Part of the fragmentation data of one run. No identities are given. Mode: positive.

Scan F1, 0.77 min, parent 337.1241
105.040 / 76; 128.957 / 93; 180.020 / 76; 214.897 / 79; 255.867 / 90; 279.329 / 100; 294.009 / 72; 298.906 / 72; 305.868 / 72; 331.125 / 83

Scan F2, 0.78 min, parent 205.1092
91.055 / 5; 117.057 / 6; 118.065 / 8; 132.081 / 5; 142.063 / 6; 143.072 / 7; 146.060 / 25; 159.092 / 7; 188.070 / 100; 189.073 / 12

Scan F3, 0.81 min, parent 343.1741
105.034 / 31; 121.988 / 5; 137.025 / 5; 162.975 / 5; 163.076 / 100; 164.083 / 23; 165.082 / 5; 231.112 / 5; 293.052 / 5; 306.985 / 6

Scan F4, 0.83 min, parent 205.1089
115.057 / 10; 117.057 / 18; 118.065 / 31; 119.070 / 8; 144.079 / 15; 146.061 / 51; 159.092 / 12; 170.055 / 13; 188.071 / 100; 189.073 / 23

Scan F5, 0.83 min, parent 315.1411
105.033 / 28; 149.060 / 100; 150.062 / 16; 151.072 / 5; 163.076 / 5; 194.079 / 6; 253.136 / 5; 273.205 / 5; 299.183 / 6; 313.158 / 8

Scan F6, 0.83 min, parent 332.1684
105.033 / 27; 106.035 / 7; 149.060 / 100; 150.062 / 13; 163.036 / 4; 173.045 / 4; 179.998 / 4; 205.095 / 3; 240.233 / 4; 313.098 / 4

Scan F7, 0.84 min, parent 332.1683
105.033 / 26; 106.047 / 3; 112.988 / 3; 137.062 / 4; 149.059 / 100; 150.063 / 12; 151.094 / 3; 179.143 / 3; 249.059 / 3; 277.213 / 3

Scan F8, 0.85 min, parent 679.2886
228.890 / 7; 324.129 / 7; 337.103 / 79; 338.108 / 13; 363.190 / 6; 365.136 / 100; 366.137 / 17; 367.138 / 9; 424.097 / 7; 559.624 / 6

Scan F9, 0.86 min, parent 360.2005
105.033 / 45; 106.036 / 6; 163.076 / 100; 164.077 / 14; 165.077 / 4; 216.140 / 3; 236.931 / 3; 301.057 / 3; 321.196 / 4; 343.144 / 4

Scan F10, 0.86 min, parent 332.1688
90.087 / 4; 105.033 / 38; 106.046 / 4; 149.060 / 100; 150.063 / 16; 216.067 / 4; 219.088 / 4; 227.035 / 4; 281.166 / 5; 296.161 / 4

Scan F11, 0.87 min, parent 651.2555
211.072 / 4; 337.104 / 100; 338.106 / 24; 339.107 / 16; 339.213 / 5; 353.343 / 6; 422.105 / 4; 475.112 / 5; 497.109 / 5

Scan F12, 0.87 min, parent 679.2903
160.988 / 7; 293.191 / 6; 300.188 / 6; 337.105 / 61; 338.101 / 18; 341.073 / 5; 365.135 / 100; 366.137 / 11; 367.064 / 6; 428.065 / 6

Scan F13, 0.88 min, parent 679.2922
179.002 / 5; 337.104 / 60; 338.107 / 10; 344.961 / 6; 365.134 / 100; 366.137 / 36; 367.141 / 7; 368.142 / 8; 505.330 / 6; 551.287 / 6

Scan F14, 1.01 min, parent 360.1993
105.033 / 38; 106.038 / 7; 127.006 / 4; 163.076 / 100; 164.078 / 21; 165.081 / 4; 183.109 / 4; 209.118 / 4; 224.004 / 4; 320.210 / 5

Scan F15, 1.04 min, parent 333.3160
105.033 / 39; 106.047 / 4; 117.069 / 4; 148.971 / 4; 149.058 / 100; 150.065 / 13; 277.083 / 4; 285.188 / 4; 291.145 / 5; 295.050 / 5

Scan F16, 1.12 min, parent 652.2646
91.056 / 8; 272.985 / 8; 277.885 / 7; 337.103 / 100; 338.108 / 28; 339.102 / 7; 339.130 / 9; 447.114 / 7; 508.191 / 7; 585.211 / 8

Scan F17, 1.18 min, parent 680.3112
292.790 / 4; 303.040 / 4; 337.104 / 36; 338.108 / 14; 365.134 / 100; 366.137 / 11; 367.153 / 3; 369.124 / 4; 425.129 / 4; 435.141 / 3

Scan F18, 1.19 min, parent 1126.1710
132.080 / 8; 133.090 / 9; 144.078 / 9; 146.059 / 28; 188.071 / 44; 205.097 / 100; 206.101 / 13; 779.309 / 9; 922.010 / 33; 923.021 / 14

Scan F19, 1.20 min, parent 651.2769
262.113 / 4; 293.035 / 4; 333.038 / 4; 337.045 / 3; 337.106 / 100; 338.109 / 48; 365.131 / 12; 427.950 / 4; 584.547 / 4; 643.638 / 4

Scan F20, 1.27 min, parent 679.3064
198.895 / 6; 337.104 / 50; 338.110 / 6; 365.136 / 100; 366.139 / 33; 367.141 / 9; 477.077 / 6; 539.086 / 6; 594.085 / 6; 616.859 / 7

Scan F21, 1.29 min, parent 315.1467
105.032 / 39; 106.037 / 6; 115.953 / 5; 149.059 / 100; 150.064 / 20; 248.090 / 5; 263.086 / 7; 272.794 / 5; 285.030 / 5; 288.100 / 4

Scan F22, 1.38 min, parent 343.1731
105.034 / 75; 106.035 / 14; 163.075 / 100; 164.080 / 18; 178.999 / 7; 181.085 / 6; 183.096 / 23; 184.100 / 8; 229.998 / 7; 279.030 / 7

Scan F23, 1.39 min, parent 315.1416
105.034 / 30; 106.041 / 6; 111.119 / 5; 147.076 / 5; 149.059 / 100; 150.067 / 17; 151.062 / 8; 156.076 / 6; 195.011 / 6; 279.179 / 5

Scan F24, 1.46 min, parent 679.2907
96.091 / 5; 337.105 / 59; 338.108 / 12; 365.136 / 100; 366.140 / 15; 399.228 / 5; 425.010 / 4; 451.041 / 4; 541.929 / 5; 637.539 / 5

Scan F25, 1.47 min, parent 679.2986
233.069 / 5; 240.223 / 7; 277.100 / 5; 337.103 / 82; 338.106 / 13; 339.119 / 8; 365.134 / 100; 366.140 / 31; 367.141 / 8; 425.125 / 6

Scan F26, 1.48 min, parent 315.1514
95.082 / 5; 105.033 / 34; 106.032 / 6; 149.059 / 100; 150.063 / 23; 157.081 / 6; 209.115 / 5; 216.076 / 7; 279.156 / 6; 290.064 / 5

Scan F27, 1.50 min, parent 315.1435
105.033 / 66; 139.053 / 7; 148.880 / 9; 149.059 / 100; 150.063 / 19; 209.064 / 9; 257.112 / 7; 285.060 / 9; 295.193 / 9; 296.103 / 8

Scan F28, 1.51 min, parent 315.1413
105.034 / 21; 148.834 / 4; 149.060 / 100; 150.065 / 11; 150.108 / 4; 151.067 / 6; 232.123 / 4; 277.040 / 4; 295.195 / 6; 313.197 / 4

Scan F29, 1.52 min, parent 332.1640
105.033 / 30; 112.076 / 4; 149.060 / 100; 150.061 / 12; 157.977 / 4; 167.064 / 4; 209.113 / 5; 229.034 / 4; 235.953 / 4; 253.145 / 5

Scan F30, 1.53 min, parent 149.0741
105.032 / 100; 106.033 / 26; 113.963 / 27; 119.909 / 31; 130.009 / 23; 132.007 / 27; 135.054 / 30

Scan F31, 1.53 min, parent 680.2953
160.988 / 12; 185.135 / 7; 229.992 / 8; 337.104 / 86; 338.106 / 23; 353.960 / 7; 365.136 / 100; 366.137 / 27; 523.831 / 8; 545.954 / 7

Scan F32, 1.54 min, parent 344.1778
105.034 / 54; 106.040 / 3; 163.075 / 100; 164.078 / 14; 165.077 / 4; 211.066 / 5; 327.182 / 5; 331.183 / 5; 342.258 / 6

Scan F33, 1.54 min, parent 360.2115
105.034 / 51; 107.034 / 7; 125.024 / 6; 149.152 / 6; 162.128 / 7; 163.075 / 100; 164.078 / 14; 195.172 / 7; 230.068 / 7; 238.080 / 6

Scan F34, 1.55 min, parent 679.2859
318.849 / 4; 325.193 / 4; 336.082 / 4; 337.106 / 47; 338.103 / 7; 365.134 / 100; 366.140 / 20; 367.143 / 6; 483.172 / 4; 527.570 / 5

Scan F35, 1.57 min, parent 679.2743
261.116 / 6; 337.105 / 45; 338.104 / 32; 338.975 / 6; 364.759 / 5; 365.137 / 100; 366.142 / 16; 367.148 / 5; 395.139 / 5; 407.041 / 5

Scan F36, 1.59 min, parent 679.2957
219.011 / 5; 337.104 / 37; 338.103 / 13; 339.111 / 5; 365.135 / 100; 366.141 / 18; 367.146 / 8; 405.077 / 6; 421.076 / 5; 503.035 / 7

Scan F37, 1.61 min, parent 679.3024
262.119 / 5; 279.156 / 5; 296.359 / 7; 337.103 / 47; 338.110 / 10; 344.164 / 5; 365.137 / 100; 366.135 / 26; 367.140 / 6; 403.075 / 5

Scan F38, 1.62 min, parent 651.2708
129.029 / 6; 154.953 / 6; 212.969 / 6; 228.066 / 7; 333.147 / 6; 337.103 / 100; 338.109 / 34; 339.100 / 11; 436.947 / 6; 570.020 / 6

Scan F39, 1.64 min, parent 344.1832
105.034 / 47; 106.036 / 6; 162.988 / 6; 163.015 / 6; 163.076 / 100; 164.081 / 21; 186.995 / 6; 200.001 / 6; 211.064 / 6; 254.901 / 6

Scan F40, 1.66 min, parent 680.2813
197.012 / 6; 304.087 / 6; 337.104 / 58; 338.106 / 23; 363.882 / 5; 365.136 / 100; 365.853 / 5; 366.136 / 19; 367.142 / 11; 632.328 / 6

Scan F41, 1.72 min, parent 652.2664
293.181 / 4; 295.203 / 4; 337.104 / 100; 338.106 / 30; 339.113 / 10; 365.128 / 5; 367.143 / 4; 438.128 / 4; 503.173 / 4; 513.160 / 4

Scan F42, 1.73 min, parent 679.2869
105.034 / 4; 191.107 / 4; 336.983 / 4; 337.104 / 36; 338.107 / 23; 339.106 / 4; 365.134 / 100; 366.137 / 22; 367.146 / 6; 506.028 / 4

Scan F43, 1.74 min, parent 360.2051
105.033 / 26; 130.050 / 7; 149.014 / 5; 162.947 / 7; 163.075 / 100; 164.079 / 22; 273.132 / 7; 295.197 / 7; 300.012 / 6; 342.201 / 7

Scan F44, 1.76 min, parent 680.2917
98.859 / 7; 110.067 / 6; 278.990 / 7; 337.105 / 68; 338.107 / 28; 339.114 / 8; 365.136 / 100; 366.137 / 32; 367.138 / 7; 370.228 / 7

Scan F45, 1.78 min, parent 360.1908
105.033 / 31; 115.077 / 6; 163.077 / 100; 164.078 / 11; 165.086 / 5; 196.056 / 4; 248.905 / 4; 264.090 / 5; 345.172 / 5; 358.188 / 5

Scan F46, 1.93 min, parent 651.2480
139.038 / 7; 204.973 / 8; 295.145 / 7; 331.208 / 7; 336.965 / 8; 337.103 / 100; 338.107 / 29; 339.113 / 18; 365.135 / 12; 649.241 / 7

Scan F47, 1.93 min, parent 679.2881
145.036 / 3; 301.040 / 3; 336.968 / 3; 337.104 / 43; 338.106 / 13; 339.118 / 3; 365.135 / 100; 366.139 / 30; 367.145 / 6; 379.986 / 3

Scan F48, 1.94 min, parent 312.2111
105.035 / 19; 114.943 / 5; 147.938 / 5; 149.060 / 100; 235.013 / 6; 235.992 / 5; 261.206 / 6; 271.256 / 6; 289.100 / 5; 293.178 / 9

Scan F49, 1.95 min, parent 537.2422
225.106 / 17; 256.729 / 8; 300.092 / 10; 303.099 / 8; 320.665 / 8; 337.103 / 100; 338.108 / 21; 365.137 / 9; 408.113 / 8; 492.999 / 9

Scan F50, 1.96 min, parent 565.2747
225.103 / 7; 274.103 / 7; 279.087 / 8; 292.072 / 7; 296.192 / 7; 337.104 / 10; 359.081 / 7; 365.134 / 100; 365.279 / 7; 366.141 / 30

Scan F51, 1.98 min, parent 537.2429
153.026 / 8; 192.032 / 9; 323.091 / 10; 337.104 / 100; 338.110 / 22; 339.107 / 12; 364.140 / 9; 407.061 / 9; 480.536 / 9; 498.466 / 9

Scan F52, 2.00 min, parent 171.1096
109.025 / 23; 109.067 / 18; 110.036 / 23; 111.043 / 28; 123.078 / 34; 125.059 / 24; 126.031 / 40; 141.056 / 74; 151.033 / 19; 169.048 / 100

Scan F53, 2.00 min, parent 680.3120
217.082 / 4; 337.104 / 40; 338.107 / 20; 339.112 / 6; 345.003 / 4; 365.136 / 100; 366.139 / 23; 367.139 / 6; 383.144 / 4; 469.076 / 4

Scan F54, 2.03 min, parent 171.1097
98.038 / 13; 109.025 / 25; 114.043 / 13; 123.082 / 13; 125.059 / 18; 138.102 / 13; 141.022 / 13; 141.056 / 73; 142.060 / 14; 169.050 / 100

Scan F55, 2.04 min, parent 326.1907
124.084 / 14; 163.147 / 9; 192.037 / 10; 235.046 / 8; 251.093 / 9; 262.154 / 9; 263.163 / 9; 265.145 / 15; 280.164 / 100; 286.281 / 12

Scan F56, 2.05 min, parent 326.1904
109.061 / 12; 110.074 / 11; 155.084 / 8; 156.077 / 11; 265.153 / 7; 280.165 / 100; 281.165 / 25; 282.182 / 18; 283.185 / 11; 285.281 / 7

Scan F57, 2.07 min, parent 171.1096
109.064 / 15; 110.029 / 14; 111.006 / 23; 123.080 / 15; 125.060 / 27; 129.065 / 14; 141.056 / 64; 142.058 / 29; 159.061 / 17; 169.047 / 100

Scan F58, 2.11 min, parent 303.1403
94.039 / 7; 122.035 / 14; 137.060 / 100; 138.065 / 9; 152.063 / 6; 167.071 / 5; 170.073 / 5; 213.098 / 7; 273.111 / 7; 285.184 / 7

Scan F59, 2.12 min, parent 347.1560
110.037 / 23; 125.062 / 16; 135.049 / 7; 136.049 / 7; 139.039 / 14; 141.054 / 7; 153.054 / 24; 154.062 / 20; 185.081 / 100; 186.084 / 19

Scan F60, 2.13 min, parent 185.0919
110.036 / 12; 113.962 / 18; 123.042 / 15; 125.060 / 23; 141.958 / 11; 153.054 / 100; 154.061 / 45; 155.067 / 25; 169.046 / 13; 170.057 / 18

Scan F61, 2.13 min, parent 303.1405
122.036 / 9; 137.060 / 100; 138.063 / 23; 142.082 / 4; 145.050 / 5; 181.067 / 8; 213.059 / 4; 241.086 / 6; 273.110 / 15; 301.126 / 6

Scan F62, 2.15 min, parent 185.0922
110.038 / 15; 123.082 / 9; 125.060 / 50; 127.039 / 9; 139.038 / 9; 141.958 / 10; 143.960 / 10; 153.054 / 100; 154.061 / 45; 170.056 / 18

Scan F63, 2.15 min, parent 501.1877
110.069 / 35; 137.059 / 100; 165.098 / 29; 177.002 / 35; 185.081 / 29; 223.090 / 48; 283.163 / 30; 373.103 / 32; 413.084 / 30; 457.104 / 30

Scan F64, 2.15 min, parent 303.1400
111.982 / 5; 122.035 / 20; 137.060 / 100; 138.062 / 14; 141.068 / 7; 153.069 / 11; 154.073 / 7; 181.061 / 6; 273.113 / 8; 283.023 / 6

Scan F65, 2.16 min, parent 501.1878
121.085 / 44; 137.057 / 62; 184.076 / 43; 186.081 / 100; 285.168 / 51; 373.119 / 52; 482.233 / 51; 487.065 / 57; 495.757 / 46; 499.558 / 48

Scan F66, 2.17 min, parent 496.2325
125.056 / 15; 139.040 / 11; 153.056 / 21; 154.063 / 14; 170.054 / 16; 185.080 / 100; 186.082 / 11; 281.102 / 10; 347.134 / 21; 348.139 / 10

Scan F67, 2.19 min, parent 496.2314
153.055 / 28; 154.063 / 16; 170.059 / 24; 185.081 / 100; 186.085 / 25; 281.102 / 30; 299.111 / 17; 311.114 / 10; 317.129 / 10; 347.130 / 19

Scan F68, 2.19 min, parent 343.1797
105.033 / 62; 110.067 / 8; 143.143 / 8; 163.075 / 100; 164.079 / 13; 165.081 / 9; 185.081 / 20; 269.073 / 8; 328.194 / 8; 341.153 / 8

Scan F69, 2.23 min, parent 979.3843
185.077 / 6; 317.079 / 7; 317.125 / 5; 498.153 / 13; 498.652 / 12; 501.158 / 100; 502.161 / 25; 503.167 / 8; 737.232 / 7; 737.738 / 6

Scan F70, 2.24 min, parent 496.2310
133.051 / 23; 153.055 / 25; 154.061 / 23; 185.080 / 100; 194.055 / 15; 209.079 / 20; 227.090 / 43; 281.102 / 26; 317.122 / 20; 347.134 / 14

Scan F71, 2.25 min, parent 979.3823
317.084 / 9; 317.123 / 6; 385.081 / 6; 496.206 / 6; 498.149 / 14; 501.157 / 100; 502.159 / 26; 503.169 / 6; 737.228 / 10; 737.728 / 6

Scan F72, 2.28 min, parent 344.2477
105.033 / 49; 106.037 / 27; 133.086 / 36; 163.048 / 9; 163.075 / 100; 164.082 / 15; 177.113 / 25; 239.153 / 11; 327.200 / 47; 328.200 / 15

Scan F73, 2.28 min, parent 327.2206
91.058 / 30; 125.099 / 32; 133.087 / 100; 136.044 / 36; 206.084 / 32; 239.155 / 32; 266.074 / 30; 285.284 / 31; 298.970 / 40; 310.181 / 36

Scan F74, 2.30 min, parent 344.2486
105.034 / 39; 133.085 / 14; 163.076 / 100; 164.078 / 13; 186.069 / 6; 195.123 / 8; 232.056 / 6; 239.148 / 9; 283.170 / 8; 327.201 / 38

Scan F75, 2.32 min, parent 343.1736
105.033 / 60; 106.037 / 11; 121.039 / 8; 133.083 / 12; 163.077 / 100; 164.079 / 8; 165.087 / 11; 215.025 / 13; 311.096 / 8; 341.183 / 12

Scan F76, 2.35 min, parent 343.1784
105.034 / 40; 133.092 / 6; 163.075 / 100; 164.078 / 15; 230.013 / 6; 266.045 / 5; 270.147 / 5; 297.096 / 6; 328.219 / 5; 341.169 / 7

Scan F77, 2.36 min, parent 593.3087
205.044 / 13; 251.125 / 100; 252.126 / 30; 279.113 / 13; 281.143 / 16; 283.152 / 13; 337.103 / 22; 365.136 / 23; 366.138 / 14; 533.712 / 11

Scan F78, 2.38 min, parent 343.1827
105.034 / 77; 106.037 / 7; 163.076 / 100; 164.079 / 20; 195.100 / 7; 213.053 / 7; 217.127 / 7; 279.073 / 8; 291.101 / 7; 326.223 / 8

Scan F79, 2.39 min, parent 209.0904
95.085 / 44; 123.082 / 100; 132.060 / 33; 149.060 / 82; 149.096 / 81; 161.134 / 73; 162.143 / 32; 167.110 / 51; 177.072 / 30; 207.100 / 34

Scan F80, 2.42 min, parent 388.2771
133.086 / 30; 177.112 / 26; 207.139 / 7; 209.150 / 5; 221.142 / 8; 283.173 / 7; 295.046 / 5; 327.204 / 6; 371.227 / 100; 372.229 / 30

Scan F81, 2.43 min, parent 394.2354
107.083 / 74; 130.097 / 74; 136.075 / 77; 139.048 / 100; 181.075 / 74; 195.141 / 81; 264.101 / 84; 265.110 / 84; 298.111 / 74; 352.193 / 90

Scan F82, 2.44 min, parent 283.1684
139.105 / 36; 149.135 / 28; 172.059 / 100; 240.161 / 29; 245.222 / 42; 259.076 / 45; 266.145 / 35; 267.191 / 37; 281.094 / 30; 281.133 / 53

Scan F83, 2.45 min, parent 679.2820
105.033 / 7; 123.082 / 7; 156.081 / 7; 277.074 / 8; 337.105 / 80; 338.105 / 18; 365.136 / 100; 366.138 / 22; 366.207 / 7; 367.142 / 9

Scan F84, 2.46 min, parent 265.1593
128.065 / 44; 129.066 / 39; 131.085 / 41; 133.065 / 58; 147.078 / 52; 161.094 / 38; 187.112 / 44; 189.091 / 82; 193.085 / 100; 242.076 / 45

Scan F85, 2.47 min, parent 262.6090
105.071 / 18; 119.088 / 19; 123.078 / 15; 159.082 / 14; 175.075 / 18; 201.130 / 22; 205.125 / 16; 242.081 / 30; 247.135 / 28; 251.085 / 100

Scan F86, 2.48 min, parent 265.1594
123.081 / 59; 129.073 / 59; 145.064 / 65; 187.110 / 77; 189.090 / 68; 193.088 / 83; 197.063 / 98; 205.124 / 59; 227.077 / 100; 247.136 / 71

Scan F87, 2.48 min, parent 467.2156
205.075 / 70; 217.056 / 91; 221.002 / 76; 253.129 / 76; 283.127 / 76; 326.176 / 73; 343.161 / 70; 464.797 / 79; 465.155 / 100; 465.517 / 76

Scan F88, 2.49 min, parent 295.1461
139.047 / 55; 147.083 / 37; 147.122 / 37; 163.081 / 38; 171.094 / 38; 181.053 / 62; 204.105 / 38; 235.068 / 43; 277.117 / 86; 293.137 / 100

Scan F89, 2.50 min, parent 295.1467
95.061 / 83; 139.051 / 67; 143.093 / 52; 151.079 / 72; 201.122 / 72; 235.132 / 52; 250.150 / 72; 257.241 / 66; 277.119 / 100; 293.133 / 76

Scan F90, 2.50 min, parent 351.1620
144.103 / 62; 149.062 / 62; 190.797 / 70; 200.038 / 70; 207.107 / 58; 259.115 / 60; 265.112 / 65; 295.067 / 68; 327.182 / 62; 349.173 / 100

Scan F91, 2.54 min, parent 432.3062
131.067 / 11; 133.087 / 50; 175.100 / 9; 177.110 / 27; 221.139 / 18; 222.145 / 7; 265.162 / 14; 371.227 / 10; 415.253 / 100; 416.260 / 40

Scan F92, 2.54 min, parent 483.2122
137.060 / 100; 138.063 / 31; 161.059 / 20; 197.054 / 36; 207.076 / 24; 221.088 / 21; 265.081 / 26; 298.119 / 23; 315.126 / 33; 480.185 / 27

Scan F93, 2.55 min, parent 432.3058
133.087 / 44; 177.112 / 41; 221.139 / 24; 253.127 / 14; 265.168 / 13; 371.239 / 12; 415.254 / 100; 416.255 / 41; 429.207 / 12; 430.205 / 20

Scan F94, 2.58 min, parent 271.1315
109.103 / 72; 139.008 / 81; 139.055 / 67; 153.129 / 72; 170.017 / 72; 193.125 / 69; 207.139 / 75; 209.121 / 69; 211.097 / 97; 229.212 / 100

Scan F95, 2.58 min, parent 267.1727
111.081 / 17; 157.086 / 22; 203.141 / 16; 213.113 / 82; 231.121 / 100; 247.029 / 22; 247.132 / 17; 249.150 / 27; 265.102 / 29; 265.139 / 25

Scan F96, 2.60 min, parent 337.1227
121.037 / 74; 139.049 / 100; 148.127 / 56; 153.021 / 58; 157.089 / 86; 173.064 / 56; 207.176 / 58; 255.123 / 60; 317.160 / 58; 335.148 / 58

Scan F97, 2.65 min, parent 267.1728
115.054 / 15; 128.063 / 16; 156.065 / 15; 173.060 / 16; 189.096 / 16; 207.098 / 31; 231.140 / 21; 249.112 / 100; 250.113 / 22; 265.142 / 53

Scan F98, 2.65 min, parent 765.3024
191.104 / 63; 217.088 / 100; 337.136 / 59; 364.721 / 61; 437.716 / 66; 444.150 / 78; 575.234 / 61; 594.633 / 66; 614.767 / 61; 621.649 / 61

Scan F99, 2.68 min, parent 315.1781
105.033 / 25; 107.049 / 9; 115.053 / 9; 149.059 / 53; 211.074 / 30; 225.091 / 23; 237.091 / 15; 279.138 / 100; 280.141 / 20; 297.148 / 11

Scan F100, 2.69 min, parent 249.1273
102.007 / 36; 107.061 / 34; 115.053 / 67; 116.059 / 53; 141.067 / 53; 159.079 / 58; 161.097 / 49; 189.089 / 100; 205.081 / 31; 221.116 / 43

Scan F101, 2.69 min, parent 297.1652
205.015 / 12; 212.050 / 11; 233.080 / 11; 239.091 / 32; 239.240 / 14; 277.119 / 100; 278.121 / 14; 279.139 / 27; 295.130 / 25; 295.161 / 13

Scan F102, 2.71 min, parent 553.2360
151.050 / 5; 156.081 / 6; 181.048 / 12; 181.110 / 5; 219.109 / 9; 254.996 / 5; 337.106 / 100; 338.109 / 30; 339.109 / 7; 526.996 / 5

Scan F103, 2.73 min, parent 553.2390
119.092 / 8; 129.056 / 8; 182.050 / 8; 239.089 / 12; 249.074 / 8; 283.009 / 8; 313.098 / 9; 337.104 / 100; 338.110 / 35; 379.653 / 8

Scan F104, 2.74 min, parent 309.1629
115.056 / 37; 138.070 / 40; 138.982 / 52; 139.051 / 100; 201.103 / 41; 215.057 / 38; 221.109 / 41; 235.077 / 41; 265.153 / 37; 307.149 / 81

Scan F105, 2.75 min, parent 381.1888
93.044 / 19; 122.045 / 19; 165.065 / 19; 168.073 / 26; 266.931 / 21; 345.144 / 22; 363.153 / 100; 364.161 / 32; 370.206 / 19; 379.152 / 19

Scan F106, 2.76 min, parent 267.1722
123.081 / 19; 151.109 / 19; 167.090 / 22; 207.102 / 33; 217.783 / 19; 250.070 / 19; 250.114 / 36; 251.073 / 19; 265.101 / 68; 265.141 / 100

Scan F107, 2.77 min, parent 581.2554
167.070 / 28; 173.097 / 26; 233.116 / 51; 267.155 / 42; 337.103 / 54; 365.136 / 39; 401.160 / 73; 403.175 / 100; 404.168 / 44; 419.172 / 25

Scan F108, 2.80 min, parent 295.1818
121.040 / 43; 125.011 / 22; 137.039 / 21; 137.060 / 35; 139.050 / 100; 149.135 / 21; 181.050 / 21; 249.171 / 22; 257.246 / 23; 279.139 / 21

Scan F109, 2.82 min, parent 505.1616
147.100 / 28; 165.060 / 27; 222.085 / 28; 236.998 / 28; 261.108 / 46; 362.014 / 31; 367.891 / 34; 399.049 / 29; 486.065 / 28; 502.122 / 100

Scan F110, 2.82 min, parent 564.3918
133.086 / 47; 177.113 / 19; 337.105 / 15; 337.155 / 13; 365.132 / 14; 387.148 / 15; 539.100 / 12; 547.330 / 100; 548.334 / 27; 549.332 / 13

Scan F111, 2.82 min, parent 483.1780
151.040 / 11; 181.049 / 100; 182.052 / 11; 199.062 / 14; 231.068 / 9; 241.069 / 8; 283.078 / 8; 301.096 / 9; 325.086 / 9; 343.099 / 42

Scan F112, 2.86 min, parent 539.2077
140.050 / 16; 151.041 / 18; 181.050 / 100; 197.082 / 33; 199.057 / 19; 267.162 / 14; 279.053 / 12; 337.101 / 29; 343.103 / 25; 498.495 / 15

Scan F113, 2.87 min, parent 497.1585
138.027 / 6; 142.026 / 7; 153.056 / 12; 167.069 / 9; 181.050 / 100; 182.053 / 15; 199.060 / 19; 325.089 / 19; 337.108 / 26; 343.102 / 34

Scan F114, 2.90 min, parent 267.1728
133.090 / 55; 184.105 / 100; 186.102 / 59; 187.114 / 55; 189.096 / 69; 190.089 / 55; 209.115 / 86; 233.124 / 63; 249.112 / 84; 249.144 / 71

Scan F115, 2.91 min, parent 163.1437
87.089 / 4; 89.062 / 5; 101.095 / 45; 102.099 / 8; 105.033 / 40; 106.035 / 6; 107.071 / 100; 108.073 / 8; 110.046 / 5; 145.021 / 6

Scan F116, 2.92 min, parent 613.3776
106.074 / 29; 267.156 / 63; 309.145 / 100; 365.132 / 36; 369.234 / 45; 382.183 / 28; 387.273 / 40; 402.313 / 38; 407.875 / 32; 586.871 / 38

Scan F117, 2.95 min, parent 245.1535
97.101 / 25; 107.086 / 16; 125.097 / 84; 126.098 / 20; 143.106 / 19; 171.101 / 100; 172.104 / 27; 189.051 / 16; 189.113 / 84; 227.129 / 99

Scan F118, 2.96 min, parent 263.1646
125.097 / 55; 171.101 / 61; 172.104 / 16; 189.113 / 24; 209.155 / 15; 210.160 / 10; 217.054 / 12; 227.127 / 100; 245.138 / 97; 246.141 / 13

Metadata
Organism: Homo sapiens
Acquired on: maXis
Sample: material: skin swab
Study: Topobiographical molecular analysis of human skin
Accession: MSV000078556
